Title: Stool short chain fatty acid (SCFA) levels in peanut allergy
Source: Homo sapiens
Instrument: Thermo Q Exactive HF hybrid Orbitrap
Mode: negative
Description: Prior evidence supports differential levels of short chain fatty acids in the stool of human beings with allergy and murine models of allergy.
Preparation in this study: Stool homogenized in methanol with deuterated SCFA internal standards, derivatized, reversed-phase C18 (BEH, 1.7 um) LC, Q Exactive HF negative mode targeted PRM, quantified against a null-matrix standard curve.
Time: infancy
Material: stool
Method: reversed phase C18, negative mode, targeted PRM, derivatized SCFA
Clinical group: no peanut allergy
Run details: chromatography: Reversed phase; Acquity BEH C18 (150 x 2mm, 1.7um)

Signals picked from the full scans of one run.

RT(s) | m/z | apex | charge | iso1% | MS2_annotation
247 | 257.8192 | 6.6e4 | - | - |
247 | 365.8834 | 6.5e4 | - | - |
247 | 195.8103 | 6.3e4 | - | - |
247 | 237.9301 | 4.6e4 | - | - |
247 | 309.8702 | 3.7e4 | - | - |
248 | 303.9137 | 4.1e5 | - | - |
248 | 285.9087 | 3.4e5 | - | - |
248 | 315.8639 | 3.0e4 | - | - |
248 | 232.0032 | 2.1e5 | 1 | 8 |
248 | 293.8850 | 3.4e4 | - | - |
249 | 253.9551 | 5.7e4 | - | - |
249 | 209.9264 | 6.2e4 | - | - |
249 | 309.8797 | 6.0e4 | - | - |
249 | 343.9062 | 5.4e4 | - | - |
250 | 252.9163 | 7.5e4 | - | - |
250 | 361.8725 | 4.0e4 | - | - |
250 | 209.9349 | 3.5e4 | - | - |
250 | 488.8290 | 3.3e4 | - | - |
250 | 297.9009 | 3.1e4 | - | - |
250 | 235.9441 | 5.9e4 | - | - |
250 | 349.9377 | 5.7e4 | - | - |
250 | 421.8839 | 4.8e4 | - | - |
250 | 199.8045 | 3.5e4 | - | - |
250 | 352.8722 | 3.1e4 | - | - |
250 | 205.8393 | 4.2e5 | - | - |
250 | 207.8364 | 4.1e5 | - | - |
250 | 209.8333 | 1.4e5 | - | - |
250 | 265.8900 | 4.8e4 | - | - |
250 | 255.8221 | 6.9e4 | - | - |
250 | 236.9263 | 5.8e4 | - | - |
250 | 331.9326 | 5.6e4 | - | - |
250 | 167.8359 | 5.3e4 | - | - |
250 | 292.9090 | 3.4e4 | - | - |
251 | 371.9012 | 2.0e5 | - | - |
252 | 335.8912 | 4.6e4 | - | - |
253 | 281.9501 | 2.7e5 | - | - |
253 | 353.8962 | 1.1e5 | - | - |
253 | 375.8781 | 3.3e4 | - | - |
253 | 169.8328 | 4.3e4 | - | - |
259 | 254.0783 | 6.8e4 | 1 | 15 |
259 | 181.9465 | 4.0e4 | - | - |
260 | 334.9115 | 5.1e4 | - | - |
262 | 439.8887 | 4.7e4 | - | - |
264 | 238.9315 | 9.1e4 | - | - |
267 | 224.9990 | 3.2e4 | - | - |
268 | 310.1047 | 4.9e4 | 1 | 16 |
268 | 350.1473 | 4.4e4 | - | - |
271 | 233.9466 | 4.4e4 | - | - |
272 | 157.0110 | 1.3e5 | - | - |
273 | 218.9820 | 3.2e4 | - | - |
284 | 254.0974 | 3.5e4 | - | - |
286 | 251.0786 | 6.0e4 | 1 | 12 |
286 | 210.0516 | 9.3e4 | 1 | 8 |
288 | 298.1046 | 8.0e5 | 1 | 13 |
288 | 366.0920 | 7.8e4 | 1 | 13 |
288 | 229.9876 | 3.4e4 | - | - |
289 | 238.9315 | 9.4e4 | - | - |
290 | 224.0674 | 3.4e4 | - | - |
293 | 238.9315 | 9.9e4 | - | - |
307 | 238.9315 | 8.6e4 | - | - |
311 | 326.0632 | 3.2e4 | - | - |
312 | 299.0554 | 4.0e4 | - | - |
312 | 399.0537 | 3.5e4 | - | - |
312 | 263.0787 | 1.3e6 | 1 | 12 |
312 | 326.0744 | 6.7e4 | 1 | 14 |
313 | 331.0662 | 1.4e5 | 1 | 14 |
317 | 238.9315 | 9.4e4 | - | - |
318 | 282.0733 | 2.2e5 | 1 | 13 |
320 | 238.9315 | 9.9e4 | - | - |
323 | 268.1132 | 3.5e4 | - | - |
324 | 238.9315 | 9.9e4 | - | - |
324 | 265.0944 | 7.1e4 | 1 | 11 |
325 | 238.9315 | 9.4e4 | - | - |
330 | 368.9903 | 1.3e5 | 1 | 10 |
330 | 224.0674 | 1.4e7 | 1 | 10 |
330 | 292.0553 | 7.6e5 | 1 | 12 |
330 | 225.0645 | 1.5e5 | 1 | 8 |
330 | 320.9584 | 1.4e5 | - | - |
330 | 360.0429 | 1.3e5 | 1 | 14 |
330 | 354.0258 | 7.6e4 | 1 | 15 |
330 | 449.1430 | 6.0e4 | 1 | 18 |
330 | 322.0354 | 5.4e4 | - | - |
330 | 152.0456 | 3.6e4 | - | - |
330 | 287.0635 | 6.7e5 | 1 | 10 |
330 | 260.0444 | 6.4e5 | 1 | 11 |
330 | 338.0608 | 1.6e5 | 1 | 11 |
330 | 321.9663 | 1.0e5 | 1 | 13 |
330 | 322.0446 | 9.4e4 | 1 | 11 |
330 | 322.9562 | 8.4e4 | - | - |
330 | 436.9778 | 6.1e4 | - | - |
330 | 282.0264 | 5.6e4 | - | - |
331 | 164.9467 | 1.3e5 | - | - |
331 | 296.0888 | 5.3e4 | 1 | 12 |
332 | 164.9467 | 1.6e5 | - | - |
332 | 238.9315 | 1.0e5 | - | - |
333 | 180.0408 | 2.3e6 | - | - |
333 | 276.9322 | 6.9e4 | 1 | 9 |
333 | 181.0441 | 1.8e5 | 1 | 9 |
334 | 243.0370 | 1.1e5 | 1 | 11 |
334 | 216.0178 | 8.0e4 | - | - |
334 | 248.0289 | 5.5e4 | - | - |
336 | 238.0832 | 7.2e5 | 1 | 11 |
336 | 301.0792 | 7.5e4 | 1 | 12 |
336 | 306.0710 | 3.7e4 | - | - |
336 | 274.0603 | 4.0e4 | 1 | 13 |
336 | 320.0502 | 9.4e4 | 1 | 12 |
337 | 252.0626 | 6.7e5 | 1 | 11 | C10H10N3O5-
338 | 238.9315 | 9.6e4 | - | - |
338 | 232.9146 | 9.0e4 | - | - |
342 | 270.1258 | 4.0e4 | - | - |
343 | 197.0252 | 1.9e5 | - | - |
343 | 194.0084 | 9.6e4 | - | - |
343 | 153.0518 | 4.4e4 | - | - |
344 | 293.9668 | 1.3e5 | - | - |
344 | 194.1060 | 1.5e5 | - | - |
344 | 311.0690 | 1.3e5 | - | - |
344 | 194.1029 | 7.1e4 | - | - |
344 | 199.0757 | 4.0e4 | - | - |
344 | 197.0258 | 3.3e5 | 1 | 9 |
344 | 235.0565 | 3.2e4 | - | - |
344 | 321.9411 | 3.0e4 | - | - |
345 | 260.0716 | 6.6e5 | - | - |
345 | 164.9467 | 1.7e5 | - | - |
345 | 170.9435 | 1.0e5 | - | - |
345 | 194.0070 | 1.9e5 | 1 | 12 |
345 | 341.9985 | 1.3e5 | - | - |
345 | 154.0692 | 4.9e4 | - | - |
345 | 299.0012 | 4.3e4 | - | - |
345 | 194.1046 | 4.0e5 | 1 | 9 |
345 | 157.0109 | 9.8e4 | - | - |
345 | 327.1392 | 6.7e4 | - | - |
345 | 294.9745 | 5.8e4 | - | - |
345 | 295.0434 | 4.8e4 | - | - |
345 | 232.0461 | 3.8e4 | - | - |
345 | 234.0494 | 3.3e4 | - | - |
345 | 233.0524 | 3.0e6 | 1 | 9 |
345 | 243.0813 | 3.1e5 | 1 | 9 |
345 | 428.1172 | 1.3e5 | 1 | 17 |
345 | 295.0528 | 1.2e5 | - | - |
345 | 395.1593 | 1.1e5 | 1 | 26 |
345 | 295.9644 | 8.3e4 | - | - |
345 | 431.1362 | 6.5e4 | - | - |
345 | 172.9406 | 4.9e4 | - | - |
345 | 249.9638 | 3.8e4 | - | - |
345 | 285.0922 | 3.6e4 | - | - |
346 | 197.0752 | 4.1e7 | 1 | 9 |
346 | 196.0608 | 2.7e5 | - | - |
346 | 392.1407 | 2.0e5 | 1 | 19 |
346 | 152.0456 | 1.9e5 | - | - |
346 | 265.0635 | 1.5e5 | 1 | 11 |
346 | 338.9795 | 1.4e5 | - | - |
346 | 151.0503 | 1.2e5 | - | - |
346 | 287.1078 | 7.1e4 | - | - |
346 | 324.1203 | 6.8e4 | - | - |
346 | 295.9823 | 4.5e4 | - | - |
346 | 241.0659 | 3.1e4 | - | - |
346 | 198.0725 | 4.3e5 | - | - |
346 | 196.0691 | 3.8e5 | - | - |
346 | 293.9536 | 4.7e4 | - | - |
346 | 331.9698 | 3.6e4 | - | - |
346 | 227.0381 | 3.1e4 | - | - |
346 | 313.1235 | 3.1e4 | - | - |
346 | 409.9861 | 1.5e5 | - | - |
346 | 261.0750 | 7.0e4 | - | - |
346 | 284.0889 | 6.9e4 | - | - |
346 | 171.0655 | 5.7e4 | - | - |
346 | 296.9722 | 3.8e4 | - | - |
347 | 194.0566 | 5.1e7 | 1 | 9 |
347 | 230.0336 | 3.7e6 | 1 | 9 |
347 | 257.0528 | 7.8e5 | - | - |
347 | 195.0538 | 5.2e5 | 1 | 11 |
347 | 240.0624 | 2.9e5 | - | - |
347 | 178.9771 | 2.1e5 | - | - |
347 | 262.0446 | 2.0e5 | - | - |
347 | 290.9479 | 1.6e5 | - | - |
347 | 178.0251 | 1.2e5 | - | - |
347 | 215.0093 | 7.3e4 | - | - |
347 | 291.9558 | 6.1e4 | - | - |
347 | 159.0654 | 4.8e4 | - | - |
347 | 176.0458 | 4.1e4 | - | - |
347 | 243.9468 | 4.0e4 | - | - |
347 | 360.1318 | 4.0e4 | - | - |
347 | 150.0187 | 3.3e4 | - | - |
347 | 406.9672 | 1.5e5 | 1 | 17 |
347 | 389.1219 | 1.4e5 | 1 | 22 |
347 | 292.0342 | 1.2e5 | - | - |
347 | 292.9457 | 1.0e5 | - | - |
347 | 328.9510 | 4.3e4 | - | - |
348 | 231.0306 | 3.8e4 | - | - |
348 | 258.0562 | 6.4e4 | - | - |
348 | 282.0733 | 3.1e4 | - | - |
348 | 318.9221 | 3.0e4 | - | - |
348 | 171.0655 | 9.0e4 | - | - |
348 | 425.0987 | 7.7e4 | - | - |
348 | 292.0247 | 5.9e4 | - | - |
348 | 254.9264 | 3.1e4 | - | - |
349 | 305.0642 | 3.8e4 | - | - |
349 | 308.0501 | 1.2e5 | - | - |
349 | 190.9279 | 2.0e5 | - | - |
349 | 197.0268 | 1.1e5 | - | - |
350 | 194.0092 | 2.3e5 | 1 | 9 |
350 | 240.9286 | 4.3e4 | - | - |
350 | 154.9273 | 6.4e4 | - | - |
350 | 454.2576 | 2.9e4 | - | - |
350 | 170.9435 | 1.0e5 | - | - |
351 | 232.9348 | 3.6e4 | - | - |
351 | 401.1710 | 3.1e4 | - | - |
352 | 164.9467 | 1.4e5 | - | - |
352 | 215.0094 | 7.2e4 | - | - |
353 | 205.9355 | 4.1e4 | - | - |
354 | 238.9315 | 1.1e5 | - | - |
355 | 352.8538 | 3.4e4 | - | - |
355 | 191.9457 | 8.1e4 | - | - |
356 | 232.9146 | 8.1e4 | - | - |
358 | 205.8392 | 5.7e4 | - | - |
359 | 238.9315 | 9.9e4 | - | - |
360 | 215.0095 | 7.1e4 | 1 | 11 |
361 | 293.1258 | 3.3e4 | 1 | 15 |
364 | 217.8652 | 3.6e4 | - | - |
365 | 207.8363 | 5.7e4 | - | - |
365 | 215.8681 | 5.4e4 | - | - |
365 | 342.0944 | 3.2e4 | - | - |
367 | 233.9535 | 2.1e5 | 1 | 6 |
372 | 238.9315 | 1.0e5 | - | - |
373 | 321.1140 | 4.9e4 | 1 | 15 |
373 | 419.0128 | 4.5e4 | 1 | 13 |
376 | 257.0681 | 1.8e5 | 1 | 13 |
376 | 353.9589 | 3.1e4 | - | - |
379 | 278.1147 | 5.8e5 | 1 | 14 |
379 | 341.1104 | 1.2e5 | 1 | 16 |
379 | 314.0916 | 6.0e4 | 1 | 12 |
381 | 284.1414 | 4.3e4 | 1 | 15 |
383 | 362.1838 | 3.9e4 | 1 | 18 |
385 | 173.0812 | 4.9e4 | 1 | 13 |
385 | 215.0095 | 6.9e4 | - | - |
390 | 360.9536 | 8.8e4 | - | - |
390 | 327.0585 | 1.3e5 | 1 | 13 |
390 | 361.9618 | 4.2e4 | 1 | 18 |
390 | 300.0395 | 3.6e4 | - | - |
390 | 264.0628 | 1.2e6 | 1 | 12 |
390 | 332.0503 | 7.9e4 | 1 | 15 |
390 | 362.9514 | 6.3e4 | - | - |
390 | 220.0725 | 4.1e4 | - | - |
398 | 238.0832 | 1.2e5 | 1 | 10 |
398 | 337.1157 | 4.1e4 | 1 | 22 |
399 | 316.0940 | 4.3e4 | 1 | 18 |
400 | 362.0998 | 4.0e4 | 1 | 18 |
400 | 187.0970 | 1.5e5 | 1 | 12 |
402 | 215.0095 | 6.3e4 | - | - |
403 | 234.0519 | 8.4e4 | 1 | 11 |
403 | 386.2316 | 4.4e4 | 1 | 17 |
403 | 432.2368 | 5.5e4 | 1 | 20 |
403 | 449.2273 | 3.9e4 | 1 | 25 |
408 | 282.1289 | 8.8e4 | - | - |
411 | 252.0626 | 6.9e4 | 1 | 12 |
411 | 233.0678 | 3.9e4 | - | - |
412 | 206.0568 | 8.1e4 | 1 | 9 |
413 | 325.1175 | 3.6e4 | - | - |
413 | 213.0496 | 1.8e5 | - | - |
414 | 329.1431 | 3.4e4 | - | - |
414 | 309.9949 | 1.9e5 | - | - |
415 | 157.0109 | 8.1e4 | - | - |
415 | 313.9903 | 3.3e4 | - | - |
415 | 311.9928 | 1.3e5 | - | - |
415 | 311.0028 | 5.4e4 | - | - |
415 | 315.0296 | 5.2e4 | - | - |
415 | 170.0976 | 3.8e4 | - | - |
415 | 276.0998 | 1.2e6 | 1 | 10 |
415 | 281.0916 | 2.3e5 | 1 | 15 |
415 | 463.1928 | 1.8e5 | 1 | 22 |
415 | 311.0812 | 1.4e5 | 1 | 11 |
415 | 296.0888 | 1.4e5 | - | - |
415 | 303.1360 | 8.6e4 | - | - |
415 | 250.0781 | 6.7e4 | - | - |
415 | 347.9981 | 4.6e4 | - | - |
415 | 320.0237 | 3.1e4 | - | - |
416 | 213.1036 | 6.2e7 | 1 | 10 |
416 | 249.0808 | 5.4e6 | 1 | 10 |
416 | 214.1009 | 6.5e5 | 1 | 8 |
416 | 259.1097 | 4.6e5 | - | - |
416 | 426.0145 | 1.8e5 | 1 | 18 |
416 | 206.9724 | 1.6e5 | - | - |
416 | 358.0269 | 1.4e5 | - | - |
416 | 343.1673 | 8.5e4 | - | - |
416 | 494.0019 | 3.1e4 | - | - |
416 | 331.0401 | 3.0e4 | - | - |
416 | 427.2157 | 3.1e5 | 1 | 18 |
416 | 248.0746 | 1.6e5 | - | - |
416 | 311.0719 | 6.7e4 | - | - |
416 | 212.0977 | 1.7e6 | - | - |
416 | 194.0566 | 1.2e5 | - | - |
417 | 260.1131 | 5.3e4 | - | - |
417 | 356.0739 | 4.6e4 | - | - |
417 | 275.0938 | 3.1e4 | - | - |
417 | 241.0539 | 9.8e4 | - | - |
417 | 250.0716 | 4.7e4 | - | - |
417 | 226.9274 | 4.3e4 | - | - |
417 | 337.9692 | 4.0e4 | - | - |
417 | 227.0921 | 1.9e5 | - | - |
417 | 327.0972 | 1.8e5 | - | - |
417 | 191.9457 | 8.8e4 | - | - |
417 | 422.1847 | 5.2e4 | 1 | 25 |
417 | 313.0006 | 3.7e4 | - | - |
418 | 458.1613 | 4.0e4 | - | - |
418 | 208.0724 | 1.0e7 | 1 | 10 |
418 | 244.0493 | 7.9e5 | 1 | 11 |
418 | 209.0698 | 1.1e5 | - | - |
419 | 213.0500 | 7.1e4 | - | - |
419 | 276.0602 | 4.0e4 | - | - |
419 | 254.0781 | 4.7e4 | - | - |
419 | 229.1079 | 4.3e4 | - | - |
419 | 322.0657 | 3.7e4 | - | - |
419 | 271.0686 | 2.7e5 | 1 | 9 |
419 | 304.9635 | 7.9e4 | 1 | 14 |
419 | 171.0655 | 3.4e4 | - | - |
422 | 316.0940 | 4.7e5 | 1 | 16 |
422 | 384.0817 | 4.7e4 | 1 | 19 |
422 | 379.0899 | 3.3e4 | - | - |
423 | 158.9777 | 2.0e5 | - | - |
423 | 227.0923 | 1.9e5 | - | - |
426 | 319.0799 | 3.8e4 | - | - |
430 | 152.9776 | 9.1e4 | - | - |
431 | 343.1223 | 3.2e4 | 1 | 14 |
431 | 207.8364 | 4.8e4 | - | - |
431 | 205.8393 | 4.8e4 | - | - |
433 | 180.0408 | 4.1e4 | - | - |
434 | 217.8653 | 3.4e4 | - | - |
440 | 215.8681 | 5.1e4 | - | - |
440 | 362.9692 | 4.0e4 | - | - |
440 | 266.0784 | 7.5e5 | 1 | 13 |
440 | 329.0742 | 1.0e5 | 1 | 11 |
440 | 302.0551 | 6.4e4 | 1 | 11 |
441 | 234.0520 | 2.4e5 | 1 | 11 |
441 | 329.1431 | 6.2e4 | 1 | 17 |
441 | 364.9668 | 3.2e4 | - | - |
442 | 260.0443 | 3.5e5 | 1 | 9 |
442 | 306.0499 | 2.0e5 | 1 | 11 |
442 | 296.0210 | 3.5e4 | - | - |
443 | 215.0095 | 6.0e4 | - | - |
445 | 296.1445 | 1.1e5 | 1 | 15 |
445 | 359.1404 | 3.0e4 | - | - |
446 | 272.0349 | 2.3e5 | 1 | 9 |
449 | 210.0517 | 4.9e4 | 1 | 8 |
450 | 325.0979 | 3.3e4 | - | - |
451 | 321.1921 | 3.7e4 | - | - |
454 | 286.0836 | 3.4e5 | 1 | 14 |
454 | 349.0793 | 4.0e4 | 1 | 16 |
459 | 192.9283 | 1.2e5 | - | - |
460 | 220.0725 | 3.9e4 | - | - |
463 | 296.1445 | 3.9e4 | - | - |
467 | 220.0725 | 9.3e4 | 1 | 13 |
469 | 265.9259 | 2.4e5 | 1 | 6 |
471 | 284.0713 | 9.0e4 | 1 | 13 |
471 | 302.1823 | 8.9e4 | 1 | 15 |
471 | 296.1445 | 3.2e4 | 1 | 14 |
472 | 252.0990 | 2.0e5 | 1 | 11 |
474 | 327.1274 | 4.0e4 | 1 | 19 |
476 | 247.0837 | 4.9e4 | 1 | 12 |
476 | 293.0895 | 3.6e4 | 1 | 16 |
477 | 201.1128 | 1.2e5 | - | - |
480 | 220.0725 | 7.8e4 | 1 | 12 |
480 | 278.0784 | 1.9e5 | 1 | 15 |
480 | 341.0741 | 1.3e5 | 1 | 12 |
480 | 314.0552 | 3.9e4 | 1 | 14 |
483 | 228.1253 | 6.3e4 | - | - |
483 | 300.0991 | 9.1e4 | 1 | 16 |
483 | 343.1587 | 7.6e4 | - | - |
483 | 313.1118 | 6.5e4 | - | - |
484 | 372.9015 | 3.3e4 | - | - |
485 | 339.1002 | 2.2e5 | 1 | 21 |
485 | 360.0012 | 5.3e4 | - | - |
485 | 271.1129 | 5.4e5 | 1 | 13 |
485 | 487.1988 | 3.6e5 | 1 | 25 |
485 | 323.9957 | 1.7e5 | - | - |
485 | 355.1704 | 1.1e5 | 1 | 25 |
485 | 323.0059 | 6.4e4 | - | - |
485 | 343.0432 | 5.2e4 | - | - |
485 | 182.1007 | 3.7e4 | - | - |
485 | 329.0280 | 3.6e4 | - | - |
485 | 225.1068 | 1.1e8 | 1 | 11 |
485 | 261.0840 | 9.3e6 | 1 | 11 |
485 | 288.1030 | 1.6e6 | 1 | 12 |
485 | 226.1044 | 1.0e6 | 1 | 9 |
485 | 451.2221 | 9.2e5 | 1 | 22 |
485 | 293.0948 | 4.3e5 | 1 | 13 |
485 | 438.0173 | 2.7e5 | 1 | 15 |
485 | 323.0842 | 1.8e5 | 1 | 14 |
485 | 206.9724 | 1.8e5 | - | - |
485 | 370.0298 | 1.8e5 | 1 | 18 |
485 | 327.0326 | 1.2e5 | - | - |
485 | 262.0814 | 1.0e5 | - | - |
485 | 315.1392 | 1.0e5 | - | - |
485 | 323.0750 | 7.7e4 | - | - |
485 | 260.0776 | 5.8e4 | - | - |
485 | 325.0038 | 5.4e4 | - | - |
485 | 311.0961 | 4.8e4 | - | - |
485 | 332.0269 | 4.7e4 | - | - |
485 | 220.9658 | 3.9e4 | - | - |
485 | 339.0877 | 3.5e4 | - | - |
485 | 395.0201 | 3.5e4 | - | - |
